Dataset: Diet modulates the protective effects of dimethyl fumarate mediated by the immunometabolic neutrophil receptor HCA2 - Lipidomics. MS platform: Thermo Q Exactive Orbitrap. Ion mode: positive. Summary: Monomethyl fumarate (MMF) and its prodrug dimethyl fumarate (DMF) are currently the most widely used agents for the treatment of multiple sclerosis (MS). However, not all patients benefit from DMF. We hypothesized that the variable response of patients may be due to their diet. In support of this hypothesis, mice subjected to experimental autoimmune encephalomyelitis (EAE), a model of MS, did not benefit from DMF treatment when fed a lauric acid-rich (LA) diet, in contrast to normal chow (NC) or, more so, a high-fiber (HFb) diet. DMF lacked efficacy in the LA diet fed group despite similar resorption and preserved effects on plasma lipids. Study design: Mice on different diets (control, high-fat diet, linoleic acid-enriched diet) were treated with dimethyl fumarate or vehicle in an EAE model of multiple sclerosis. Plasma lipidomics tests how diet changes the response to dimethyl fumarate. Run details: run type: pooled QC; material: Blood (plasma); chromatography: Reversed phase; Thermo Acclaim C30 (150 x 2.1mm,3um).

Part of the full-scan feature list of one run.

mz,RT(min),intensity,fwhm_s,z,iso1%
670.6127,17.04,5.0e5,8,1,44
630.6198,17.04,2.0e5,13,1,43
672.6274,17.07,6.4e5,9,1,52
675.5543,17.07,5.4e5,10,1,43
650.6453,17.07,4.3e5,9,1,47
739.5860,17.07,3.6e5,13,1,50
734.6305,17.07,2.6e5,12,1,50
894.6960,17.12,7.7e5,16,1,60
765.6026,17.12,3.2e5,10,1,54
760.6468,17.12,2.6e5,8,1,49
789.6012,17.14,8.5e5,10,1,55
784.6473,17.14,6.1e5,10,1,60
805.5782,17.14,1.5e5,10,-,-
767.6214,17.16,1.2e5,8,1,45
1590.4452,17.18,4.9e5,7,1,149
1054.3022,17.21,1.3e6,7,1,104
646.6134,17.21,8.4e5,10,1,41
624.6313,17.21,4.6e5,10,1,47
891.7066,17.21,2.3e5,29,1,68
606.6207,17.21,1.2e5,10,1,47
684.6300,17.24,1.7e5,10,1,43
915.7092,17.31,5.6e5,12,1,64
910.7541,17.31,2.9e5,12,1,61
870.6984,17.36,1.0e6,18,1,55
733.6161,17.36,3.8e5,9,1,49
773.6054,17.36,2.3e5,9,1,49
751.6268,17.36,2.3e5,9,1,59
701.5470,17.36,1.2e5,12,1,48
690.6395,17.39,1.6e6,10,1,45
668.6574,17.39,9.8e5,10,1,49
650.6473,17.39,1.5e5,10,1,53
658.6132,17.41,3.9e6,9,1,45
618.6203,17.41,1.5e6,9,1,44
636.6311,17.41,6.7e5,9,1,46
600.6097,17.41,1.5e5,9,1,52
674.5870,17.41,1.2e5,9,1,50
765.6019,17.51,1.1e6,10,1,50
760.6457,17.51,7.1e5,12,1,52
913.7720,17.51,1.7e5,17,-,-
781.5781,17.51,1.4e5,7,-,-
848.6950,17.59,2.4e5,7,1,68
716.8806,17.59,1.2e5,49,-,-
829.7159,17.61,1.5e6,18,1,59
1664.4539,17.61,6.6e5,9,1,162
851.6995,17.61,3.1e5,18,1,39
684.6749,17.63,8.0e5,12,-,-
689.6301,17.63,7.7e5,12,-,-
1314.1364,17.63,6.9e5,10,1,81
893.5285,17.63,6.8e5,8,1,47
647.5583,17.63,5.7e5,12,1,46
825.5415,17.63,4.4e5,10,1,61
684.5342,17.63,4.1e5,10,-,-
689.4879,17.63,3.4e5,12,-,-
747.5249,17.63,3.1e5,10,1,58
1029.5037,17.63,2.8e5,12,1,61
891.7027,17.63,2.7e5,11,-,-
467.4428,17.63,2.5e5,8,-,-
1097.4926,17.63,2.4e5,8,-,-
962.7545,17.63,2.2e5,8,-,-
1352.0152,17.63,2.1e5,8,1,69
339.0326,17.63,2.1e5,6,-,-
886.7468,17.63,2.0e5,11,-,-
808.6995,17.63,1.4e5,9,-,-
599.5023,17.63,1.4e5,13,-,-
1351.1920,17.66,5.2e6,8,1,92
1372.1196,17.66,2.0e6,8,1,82
757.5546,17.66,1.5e6,10,1,58
725.6386,17.66,1.4e6,12,-,-
893.7195,17.66,1.3e6,15,1,46
726.6323,17.66,1.3e6,12,1,40
879.7422,17.66,9.5e5,13,1,57
853.7270,17.66,7.4e5,11,1,53
961.5189,17.66,5.2e5,12,1,65
774.5436,17.66,5.2e5,10,1,45
726.6613,17.66,4.9e5,10,1,71
1272.1239,17.66,4.7e5,8,1,65
888.7637,17.66,4.0e5,13,1,62
975.5339,17.66,2.9e5,10,1,51
607.5642,17.66,2.7e5,10,-,-
698.6266,17.66,2.6e5,10,-,-
648.8934,17.66,2.0e5,42,-,-
883.4987,17.66,1.9e5,10,-,-
823.5108,17.66,1.9e5,13,-,-
339.2834,17.66,1.8e5,8,-,-
907.5442,17.66,1.5e5,10,-,-
920.8392,17.66,1.3e5,14,-,-
597.4870,17.66,1.3e5,12,-,-
842.5309,17.66,1.3e5,12,-,-
603.5337,17.66,1.3e5,10,-,-
904.7143,17.66,1.2e5,19,-,-
1377.2048,17.69,6.8e5,7,1,103
914.7798,17.69,5.5e5,15,1,74
634.6476,17.69,3.8e5,9,1,59
856.7141,17.69,3.1e5,18,1,61
1298.1410,17.69,2.7e5,12,1,70
1398.1337,17.69,2.3e5,9,1,98
784.8657,17.69,1.9e5,16,-,-
978.5079,17.69,1.8e5,10,-,-
656.6308,17.69,1.8e5,5,-,-
760.8599,17.69,1.6e5,5,-,-
740.6728,17.69,1.3e5,12,-,-
495.4400,17.72,3.6e6,8,1,32
493.4240,17.72,3.4e6,10,1,38
521.4554,17.72,2.8e6,8,1,38
919.7336,17.72,1.4e6,15,1,70
731.5566,17.72,1.2e6,10,1,46
411.3458,17.72,1.1e6,10,1,20
783.5720,17.72,3.0e5,13,-,-
751.6535,17.72,2.9e5,8,-,-
988.7726,17.72,1.8e5,13,-,-
580.9048,17.72,1.8e5,102,-,-
628.3734,17.74,2.7e6,10,1,53
907.7230,17.74,1.5e5,7,-,-
1339.2054,17.78,2.4e5,7,1,67
465.3930,17.78,2.0e5,12,-,-
911.6720,17.78,1.7e5,10,1,90
913.7465,17.78,1.5e5,6,-,-
908.7903,17.78,1.4e5,10,-,-
960.7826,17.78,1.2e5,10,-,-
1128.3152,17.80,1.7e6,10,1,113
608.6328,17.80,2.1e5,8,1,44
812.6752,17.80,1.3e5,10,-,-
683.5952,17.80,1.2e5,18,-,-
1408.1787,17.83,8.8e5,15,1,97
660.6259,17.83,6.6e5,8,1,40
638.6438,17.83,4.9e5,10,1,53
605.5476,17.83,4.2e5,13,1,40
631.5627,17.83,2.4e5,12,1,45
549.4870,17.83,2.3e5,10,1,34
620.6338,17.83,1.4e5,8,-,-
519.4406,17.85,3.9e6,9,1,36
1434.1955,17.85,4.0e5,7,1,100
764.6755,17.85,2.9e5,9,1,54
523.4723,17.85,2.7e5,9,1,34
719.6188,17.85,1.3e5,6,-,-
757.5742,17.88,1.7e6,9,1,58
1460.2117,17.88,5.6e5,8,1,99
786.6595,17.88,3.7e5,10,1,69
778.6654,17.88,2.6e5,8,1,51
777.6716,17.88,2.3e5,8,-,-
809.5874,17.88,1.7e5,11,-,-
736.5766,17.88,1.3e5,19,-,-
741.5311,17.88,1.2e5,8,-,-
791.6157,17.91,5.1e5,10,1,51
547.4719,17.91,1.9e5,10,1,37
830.6985,17.93,4.3e5,22,1,58
1739.4787,17.99,6.7e5,9,1,126
1391.2403,17.99,4.4e5,7,1,101
1738.4780,17.99,3.7e5,9,-,-
704.6532,17.99,1.3e5,13,1,44
632.6347,18.01,5.1e6,9,1,47
650.6454,18.01,2.5e6,9,1,46
1322.2658,18.01,5.8e5,7,1,96
614.6242,18.01,5.6e5,9,1,42
688.6011,18.01,3.1e5,11,1,48
880.7166,18.05,2.3e5,22,1,60
735.5696,18.05,1.4e5,18,-,-
601.5200,18.05,1.3e5,22,1,41
917.7950,18.05,1.2e5,22,-,-
767.6173,18.07,8.1e5,28,1,52
762.6620,18.07,6.5e5,28,1,51
895.7374,18.07,5.5e5,39,1,66
922.7584,18.07,3.1e5,17,-,-
599.5047,18.09,1.7e5,12,1,42
793.6336,18.11,1.8e6,10,1,53
788.6783,18.11,1.5e6,10,1,55
917.7220,18.11,5.8e5,22,1,67
912.7670,18.11,3.6e5,24,1,57
737.5767,18.11,2.0e5,12,1,42
809.6101,18.11,2.0e5,9,-,-
657.5805,18.11,1.7e5,20,1,47
491.4105,18.11,1.1e5,10,1,29
721.5796,18.14,7.1e5,11,1,45
699.5977,18.14,6.1e5,11,1,51
891.7064,18.14,4.1e5,14,1,60
886.7522,18.14,2.2e5,12,1,70
837.6564,18.14,1.4e5,9,1,54
843.7359,18.14,1.3e5,19,1,58
711.5702,18.19,4.3e5,18,1,55
846.6964,18.19,2.6e5,22,1,56
481.4261,18.19,1.6e5,10,1,33
703.5864,18.21,1.1e6,10,1,44
698.6309,18.21,6.5e5,10,1,44
316.1882,18.21,1.7e5,53,1,22
1068.3522,18.25,3.1e6,8,1,102
817.6338,18.25,1.1e6,10,1,54
812.6783,18.25,8.4e5,10,1,64
872.7117,18.25,4.7e5,19,1,58
729.6019,18.25,4.5e5,10,1,49
724.6464,18.25,2.9e5,13,1,50
833.6069,18.25,1.6e5,10,1,67
945.6964,18.27,9.5e5,9,1,59
940.7432,18.27,8.2e5,9,1,67
961.6698,18.27,1.6e5,9,1,84
843.6486,18.27,1.6e5,14,1,63
838.6944,18.27,1.5e5,12,1,58
413.2662,18.27,1.3e5,55,-,-
1014.7906,18.27,1.2e5,11,1,72
1202.3377,18.30,1.6e6,9,1,116
919.7373,18.30,5.3e5,17,-,-
